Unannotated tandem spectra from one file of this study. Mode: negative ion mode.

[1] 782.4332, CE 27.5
61.988 : 1.00

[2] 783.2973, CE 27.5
61.988 : 0.04; 122.061 : 0.05; 124.077 : 0.04; 136.077 : 0.11; 227.082 : 0.07; 240.090 : 0.06; 243.113 : 0.05; 255.114 : 0.29; 273.124 : 1.00; 274.127 : 0.08; 317.114 : 0.73; 318.117 : 0.07

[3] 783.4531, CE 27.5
59.014 : 0.04; 71.014 : 0.03; 83.050 : 0.04; 209.118 : 0.73; 210.121 : 0.04; 227.129 : 0.10; 235.082 : 0.07; 253.093 : 0.09; 277.217 : 1.00; 278.220 : 0.10

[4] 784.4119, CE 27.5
61.988 : 1.00

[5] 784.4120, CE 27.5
61.988 : 1.00

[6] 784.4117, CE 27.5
61.988 : 1.00

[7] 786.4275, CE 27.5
61.988 : 1.00

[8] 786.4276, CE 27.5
61.988 : 1.00

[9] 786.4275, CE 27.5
61.988 : 1.00

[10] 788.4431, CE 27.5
61.988 : 1.00

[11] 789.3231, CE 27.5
59.014 : 0.05; 79.957 : 0.05; 96.960 : 1.00; 119.050 : 0.04; 703.321 : 0.08; 745.332 : 0.11; 789.321 : 0.17

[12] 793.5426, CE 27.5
61.988 : 1.00

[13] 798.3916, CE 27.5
59.014 : 0.04; 61.988 : 0.17; 487.343 : 1.00; 488.346 : 0.17

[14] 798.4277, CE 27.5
61.988 : 1.00

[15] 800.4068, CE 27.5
61.988 : 1.00

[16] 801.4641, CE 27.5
59.014 : 0.04; 61.988 : 1.00; 201.113 : 0.28; 209.118 : 0.58; 210.122 : 0.04; 227.129 : 0.08; 235.083 : 0.05; 253.093 : 0.08; 277.217 : 0.68; 278.220 : 0.07

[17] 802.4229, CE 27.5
61.988 : 1.00

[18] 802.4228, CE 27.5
61.988 : 1.00

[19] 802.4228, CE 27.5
61.988 : 1.00

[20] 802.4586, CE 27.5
61.988 : 1.00

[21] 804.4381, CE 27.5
61.988 : 1.00

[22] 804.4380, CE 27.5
61.988 : 1.00

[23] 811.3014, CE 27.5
59.014 : 0.04; 85.029 : 0.06; 191.056 : 1.00; 192.059 : 0.04; 337.092 : 0.28

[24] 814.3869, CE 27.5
61.988 : 1.00

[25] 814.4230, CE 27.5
61.988 : 1.00

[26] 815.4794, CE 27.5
59.014 : 0.04; 83.050 : 0.04; 209.118 : 1.00; 210.122 : 0.06; 227.129 : 0.12; 235.082 : 0.05; 253.093 : 0.09; 277.217 : 0.70; 278.220 : 0.06

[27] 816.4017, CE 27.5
61.988 : 1.00

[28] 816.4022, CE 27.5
61.988 : 1.00

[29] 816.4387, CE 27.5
61.988 : 1.00

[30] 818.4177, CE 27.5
61.988 : 1.00

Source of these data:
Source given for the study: Forsythia viridissima
Instrument: Q Exactive
Study: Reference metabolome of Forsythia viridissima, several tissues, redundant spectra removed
